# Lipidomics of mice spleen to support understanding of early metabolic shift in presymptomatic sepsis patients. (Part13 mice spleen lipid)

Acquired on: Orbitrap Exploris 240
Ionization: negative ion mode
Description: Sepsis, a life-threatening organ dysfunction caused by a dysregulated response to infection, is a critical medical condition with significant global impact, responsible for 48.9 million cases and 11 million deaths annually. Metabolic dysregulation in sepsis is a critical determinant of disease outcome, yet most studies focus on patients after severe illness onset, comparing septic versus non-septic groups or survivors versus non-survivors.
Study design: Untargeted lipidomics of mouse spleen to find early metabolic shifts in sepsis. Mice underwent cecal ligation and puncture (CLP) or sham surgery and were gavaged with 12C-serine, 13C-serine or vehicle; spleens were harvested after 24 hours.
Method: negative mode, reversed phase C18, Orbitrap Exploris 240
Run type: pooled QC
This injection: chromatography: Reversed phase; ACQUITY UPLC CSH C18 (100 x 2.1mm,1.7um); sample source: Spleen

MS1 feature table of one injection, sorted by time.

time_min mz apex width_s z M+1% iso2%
0.88 425.053 4.8e5 9 1 46 70
0.88 712.029 4.6e5 3 1 66 -
0.88 592.005 4.4e5 5 1 51 -
0.88 568.128 4.3e5 3 - - -
0.88 563.052 3.0e5 4 - - -
0.89 313.078 2.7e6 4 1 21 14
0.89 388.155 1.6e6 3 1 24 -
0.89 756.073 1.1e6 4 1 61 48
0.89 396.001 8.6e5 4 1 33 20
0.89 651.122 8.0e5 3 1 64 45
0.89 497.954 7.2e5 5 1 38 58
0.89 451.966 6.9e5 8 1 25 -
0.89 507.983 6.8e5 5 1 36 20
0.89 697.128 6.7e5 3 - - -
0.89 470.978 6.7e5 8 1 32 18
0.89 479.029 6.3e5 4 1 36 17
0.89 456.005 6.3e5 4 - - -
0.89 445.976 6.2e5 8 - - -
0.89 460.950 5.2e5 10 1 34 -
0.89 698.128 5.0e5 3 1 70 -
0.89 678.080 4.7e5 3 1 43 -
0.89 403.048 4.1e5 3 - - -
0.89 606.056 3.9e5 7 1 58 43
0.89 716.053 3.9e5 3 1 69 76
0.90 445.060 3.3e5 4 1 30 -
0.91 666.059 9.1e5 3 1 56 34
0.92 415.032 2.6e6 3 1 24 15
0.92 209.013 1.5e6 3 - - -
0.92 433.956 1.0e6 3 1 27 56
0.92 443.985 5.1e5 3 1 28 -
0.92 423.927 4.3e5 3 - - -
0.93 425.925 3.7e5 3 - - -
0.95 219.845 3.3e5 6 - - -
0.96 473.074 5.1e5 4 1 32 24
0.97 325.184 1.0e6 7 1 21 -
0.97 224.027 5.6e5 6 - - -
0.97 225.025 4.7e5 6 - - -
0.98 537.931 6.1e5 7 1 33 55
0.98 547.960 3.7e5 7 1 42 24
0.99 519.006 7.8e5 7 1 40 29
